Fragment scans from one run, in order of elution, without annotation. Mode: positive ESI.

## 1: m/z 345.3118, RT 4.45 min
# very strong [> 50 %]
284.2686, 327.3220
# medium [5–20 %]
119.1343, 263.0239, 328.3611

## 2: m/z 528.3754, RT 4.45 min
# very strong [> 50 %]
511.3285
# strong [20–50 %]
185.0957
# medium [5–20 %]
510.5071

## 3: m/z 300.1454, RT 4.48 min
# very strong [> 50 %]
300.1451
# medium [5–20 %]
239.2484
# weak [≤ 5 %]
262.9476, 282.2440, 200.8611, 195.9940, 261.0222, 294.9906, 174.0545

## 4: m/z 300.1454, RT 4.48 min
# very strong [> 50 %]
239.2630
# medium [5–20 %]
238.2307, 268.1503, 283.2778, 264.2828, 211.2290

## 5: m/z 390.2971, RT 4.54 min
# very strong [> 50 %]
329.2724, 327.3444
# strong [20–50 %]
315.3589, 300.3337
# medium [5–20 %]
160.1070, 287.3306, 157.1497, 144.1699

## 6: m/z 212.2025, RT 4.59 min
# very strong [> 50 %]
179.1400, 194.1978, 72.1016, 153.1527
# strong [20–50 %]
136.0711, 152.1318
# medium [5–20 %]
170.0785, 124.0581, 141.0692, 150.1689, 108.0794

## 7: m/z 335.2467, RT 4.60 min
# very strong [> 50 %]
274.1939
# strong [20–50 %]
238.2171
# medium [5–20 %]
335.2469, 299.2694

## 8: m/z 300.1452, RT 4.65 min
# very strong [> 50 %]
282.2981
# strong [20–50 %]
283.3256, 238.1917
# medium [5–20 %]
273.1265, 198.9696, 242.2912
# weak [≤ 5 %]
104.1189

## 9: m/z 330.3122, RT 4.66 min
# very strong [> 50 %]
272.2700
# medium [5–20 %]
284.3019, 295.1303, 285.3275, 267.2659, 253.0677, 269.2349, 198.1635, 313.3329
# weak [≤ 5 %]
254.1119, 252.1164

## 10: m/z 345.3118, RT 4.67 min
# very strong [> 50 %]
327.3403
# strong [20–50 %]
284.3082, 119.1048
# medium [5–20 %]
102.0841

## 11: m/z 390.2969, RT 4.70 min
# very strong [> 50 %]
327.2902, 329.2021, 301.2585
# strong [20–50 %]
287.1910, 272.2065
# medium [5–20 %]
160.0747, 266.2708, 258.2535, 315.3258
# weak [≤ 5 %]
286.1867, 144.0371, 326.2655

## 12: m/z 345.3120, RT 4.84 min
# very strong [> 50 %]
327.2888, 119.0655
# strong [20–50 %]
284.2648
# medium [5–20 %]
102.0576

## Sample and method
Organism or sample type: Homo sapiens
Mass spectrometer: LTQ Orbitrap Velos
Study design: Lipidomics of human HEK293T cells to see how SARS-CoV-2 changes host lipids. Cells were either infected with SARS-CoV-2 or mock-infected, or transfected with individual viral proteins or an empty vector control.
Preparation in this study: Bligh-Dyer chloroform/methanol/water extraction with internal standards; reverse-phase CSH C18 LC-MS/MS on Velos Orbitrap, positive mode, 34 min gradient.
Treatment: viral protein NSP2 plasmid
Material: cells
Strain: HEK293T
Time: 48 h
Title: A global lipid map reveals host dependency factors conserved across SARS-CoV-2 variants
